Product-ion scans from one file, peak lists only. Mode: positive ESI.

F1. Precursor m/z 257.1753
57.0711 (41), 70.0657 (100), 102.1284 (34), 120.0818 (75), 133.0870 (45)

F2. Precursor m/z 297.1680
57.0711 (55), 102.1284 (45), 120.0818 (100), 121.0779 (2), 133.0870 (60)

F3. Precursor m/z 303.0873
57.0711 (6), 70.0657 (15), 84.9604 (100), 89.0605 (15), 102.1284 (5), 120.0818 (11), 133.0870 (7)

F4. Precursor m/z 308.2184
70.0657 (12), 84.0451 (4), 84.0815 (47), 84.9604 (100), 85.0844 (2), 89.0604 (11), 97.9699 (10), 110.0722 (5), 129.1032 (4)

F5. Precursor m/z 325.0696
57.0710 (6), 70.0657 (14), 84.9604 (100), 89.0604 (15), 102.1286 (5), 120.0815 (10)

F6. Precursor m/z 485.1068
57.0711 (6), 70.0657 (15), 84.9604 (100), 86.0971 (9), 89.0605 (15), 102.1284 (5), 120.0818 (11), 133.0870 (7)

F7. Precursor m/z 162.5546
70.0657 (14), 84.9604 (100), 89.0604 (15), 102.1286 (5), 120.0815 (10)

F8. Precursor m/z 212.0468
57.0710 (6), 70.0657 (14), 84.9604 (100), 89.0604 (15), 102.1286 (5), 120.0815 (10), 133.0869 (7)

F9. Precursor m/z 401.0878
57.0711 (6), 70.0657 (15), 84.9604 (100), 89.0605 (15), 102.1284 (5), 120.0818 (11), 133.0870 (7)

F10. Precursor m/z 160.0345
57.0706 (6), 70.0655 (11), 84.9604 (100), 86.0971 (8), 89.0606 (15), 102.1283 (4), 133.0869 (7)

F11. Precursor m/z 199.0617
57.0706 (59), 70.0655 (100), 86.0971 (77), 120.0819 (49), 133.0869 (67)

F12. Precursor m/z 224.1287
57.0706 (6), 70.0655 (11), 84.9604 (100), 102.1283 (4), 133.0869 (7)

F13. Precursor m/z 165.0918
57.0706 (7), 70.0658 (9), 84.9604 (100), 86.0971 (9), 89.0604 (15), 102.1282 (4), 133.0866 (7)

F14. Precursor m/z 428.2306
57.0706 (95), 115.0755 (5), 133.0866 (100)

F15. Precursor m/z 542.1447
57.0706 (7), 70.0658 (9), 84.9604 (100), 86.0971 (9), 102.1282 (4), 120.0821 (4), 133.0866 (7)

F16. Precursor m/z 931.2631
57.0706 (7), 84.9604 (100), 86.0971 (9), 89.0604 (15), 102.1282 (4), 133.0866 (7)

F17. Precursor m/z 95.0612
57.0706 (7), 84.9604 (100), 89.0604 (15)

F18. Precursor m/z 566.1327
57.0710 (5), 84.9604 (100), 86.0974 (10), 89.0606 (14), 102.1283 (4), 133.0867 (6)

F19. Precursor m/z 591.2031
57.0710 (5), 84.9604 (100), 86.0974 (10), 89.0606 (14), 102.1283 (4), 133.0867 (6)

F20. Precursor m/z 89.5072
84.9604 (100)

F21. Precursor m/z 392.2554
57.0708 (5), 84.9604 (100), 86.0972 (9)

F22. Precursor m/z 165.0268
57.0709 (6), 84.9604 (100), 89.0604 (15), 102.1283 (4), 133.0869 (6)

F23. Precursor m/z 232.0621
57.0709 (6), 84.9604 (100), 86.0971 (8), 89.0604 (15), 102.1283 (4), 133.0869 (6)

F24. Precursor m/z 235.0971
57.0709 (95), 70.0660 (37), 102.1283 (73), 120.0819 (21), 133.0869 (100)

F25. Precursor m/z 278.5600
57.0710 (5), 84.9604 (100), 86.0971 (9), 89.0604 (15), 102.1283 (4), 133.0868 (7)

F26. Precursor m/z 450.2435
57.0710 (5), 84.9604 (100), 86.0971 (9), 89.0604 (15), 102.1283 (4), 133.0868 (7)

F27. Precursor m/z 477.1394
57.0710 (5), 84.9604 (100), 86.0971 (9), 89.0604 (15)

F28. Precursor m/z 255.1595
57.0708 (5), 84.9604 (100), 86.0972 (10), 89.0605 (15), 102.1282 (4), 133.0869 (7)

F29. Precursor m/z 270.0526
57.0708 (5), 84.9604 (100), 86.0972 (10), 89.0605 (15), 102.1282 (4), 133.0869 (7)

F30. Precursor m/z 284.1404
57.0708 (5), 84.9604 (100), 86.0972 (10), 89.0605 (15), 102.1282 (4), 133.0869 (7)

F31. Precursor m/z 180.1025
57.0707 (4), 84.9604 (100), 86.0972 (10), 89.0605 (15), 133.0870 (5)

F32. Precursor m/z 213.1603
84.9604 (100), 86.0972 (10), 89.0605 (15), 133.0870 (5)

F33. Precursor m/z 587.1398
57.0707 (4), 84.9604 (100), 86.0972 (10), 89.0605 (15), 102.1282 (4), 133.0870 (5)

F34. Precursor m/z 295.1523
57.0708 (3), 84.9604 (100), 86.0971 (10), 89.0605 (14), 102.1281 (4), 133.0865 (6)

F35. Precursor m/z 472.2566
57.0710 (3), 84.9604 (100), 86.0973 (9), 89.0604 (15), 102.1284 (4), 133.0868 (6)

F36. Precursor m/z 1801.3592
57.0705 (4), 84.9604 (100), 86.0974 (6), 89.0604 (16), 102.1284 (5), 133.0868 (5)

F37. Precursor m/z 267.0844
57.0705 (4), 84.9604 (100), 86.0974 (6), 89.0604 (16), 102.1284 (5), 133.0868 (5)

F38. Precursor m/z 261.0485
57.0710 (4), 84.9604 (100), 86.0971 (6), 89.0604 (14), 102.1286 (5), 133.0872 (7), 180.0175 (4)

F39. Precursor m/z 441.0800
57.0710 (4), 84.9604 (100), 86.0971 (6), 89.0604 (14), 102.1286 (5), 133.0872 (7), 295.0619 (14), 313.0728 (18), 341.0690 (8), 401.0847 (6)

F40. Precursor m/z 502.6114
57.0710 (4), 84.9604 (100), 86.0971 (6), 102.1286 (5), 133.0872 (7), 180.0175 (4), 295.0619 (14), 313.0728 (18), 341.0690 (8), 401.0847 (6)

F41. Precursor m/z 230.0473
57.0708 (4), 84.9604 (100), 86.0970 (6), 89.0604 (14), 102.1284 (4), 133.0872 (6), 180.0173 (5)

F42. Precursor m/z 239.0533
57.0708 (4), 84.9604 (100), 86.0970 (6), 89.0604 (14), 102.1284 (4), 133.0872 (6), 180.0173 (5)

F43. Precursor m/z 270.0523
86.0970 (89), 133.0872 (100), 180.0173 (76)

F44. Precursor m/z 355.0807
84.9604 (100), 86.0970 (6), 89.0604 (14), 102.1284 (4), 133.0872 (6), 180.0173 (5), 295.0621 (13), 313.0730 (16), 323.0575 (4), 341.0700 (7)

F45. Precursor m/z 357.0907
86.0970 (35), 102.1284 (26), 133.0872 (40), 180.0173 (30), 295.0621 (67), 313.0730 (100), 323.0575 (28), 337.0755 (20), 341.0700 (47), 355.0872 (31)

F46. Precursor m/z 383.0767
86.0970 (35), 133.0872 (40), 180.0173 (30), 295.0621 (81), 313.0730 (100), 323.0575 (31), 337.0755 (20), 341.0700 (47), 342.0716 (4), 355.0872 (31)

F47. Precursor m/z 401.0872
86.0970 (35), 133.0872 (40), 180.0173 (30), 283.2655 (5), 295.0621 (81), 313.0730 (100), 323.0575 (31), 337.0755 (20), 341.0700 (47), 355.0872 (31)

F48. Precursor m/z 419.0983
86.0970 (35), 133.0872 (40), 180.0173 (30), 295.0621 (81), 313.0730 (100), 323.0575 (31), 337.0755 (20), 341.0700 (47), 342.0716 (4), 355.0872 (31)

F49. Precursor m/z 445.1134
84.9604 (100), 102.1284 (4), 133.0872 (6), 180.0173 (5), 295.0621 (13), 313.0730 (16), 323.0575 (5), 341.0700 (7), 355.0872 (5), 401.0858 (6)

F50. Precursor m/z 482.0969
84.9604 (100), 86.0970 (6), 89.0604 (14), 133.0872 (6), 180.0173 (5), 295.0621 (13), 313.0730 (16), 341.0700 (7), 355.0872 (5), 401.0858 (6)

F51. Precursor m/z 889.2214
84.9604 (100), 86.0970 (6), 89.0604 (14), 133.0872 (6), 295.0621 (13), 313.0730 (16), 323.0575 (5), 341.0700 (7), 355.0872 (5), 401.0858 (6)

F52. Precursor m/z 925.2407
84.9604 (100), 86.0970 (6), 133.0872 (6), 180.0173 (5), 295.0621 (13), 313.0730 (16), 323.0575 (5), 341.0700 (7), 355.0872 (5), 401.0858 (6)

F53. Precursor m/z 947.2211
86.0970 (35), 133.0872 (40), 180.0173 (30), 295.0621 (78), 313.0730 (100), 323.0575 (31), 337.0755 (20), 341.0700 (47), 355.0872 (31), 401.0858 (35)

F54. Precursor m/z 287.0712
90.9770 (100), 106.9513 (11), 158.9652 (32), 174.9393 (2), 226.9533 (62), 242.9272 (9)

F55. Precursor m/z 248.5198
57.0709 (3), 84.9604 (100), 86.0970 (5), 89.0604 (13), 102.1284 (4), 133.0869 (7), 180.0170 (4)

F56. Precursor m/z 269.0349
97.9700 (25), 133.0869 (100), 180.0170 (62), 184.0752 (7)

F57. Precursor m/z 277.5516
84.9604 (100), 86.0970 (5), 89.0604 (13), 102.1284 (4), 133.0869 (7), 180.0170 (4)

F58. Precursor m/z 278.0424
84.9604 (100), 86.0970 (5), 102.1284 (4), 133.0869 (7), 180.0170 (4)

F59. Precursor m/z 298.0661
84.9604 (100), 86.0970 (5), 89.0604 (13), 102.1284 (4), 133.0869 (7), 180.0170 (4), 295.0619 (9)

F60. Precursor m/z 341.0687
84.9604 (100), 86.0970 (5), 89.0604 (13), 102.1284 (4), 133.0869 (7), 180.0170 (4), 295.0619 (9), 313.0730 (12), 323.0575 (4), 341.0699 (7)
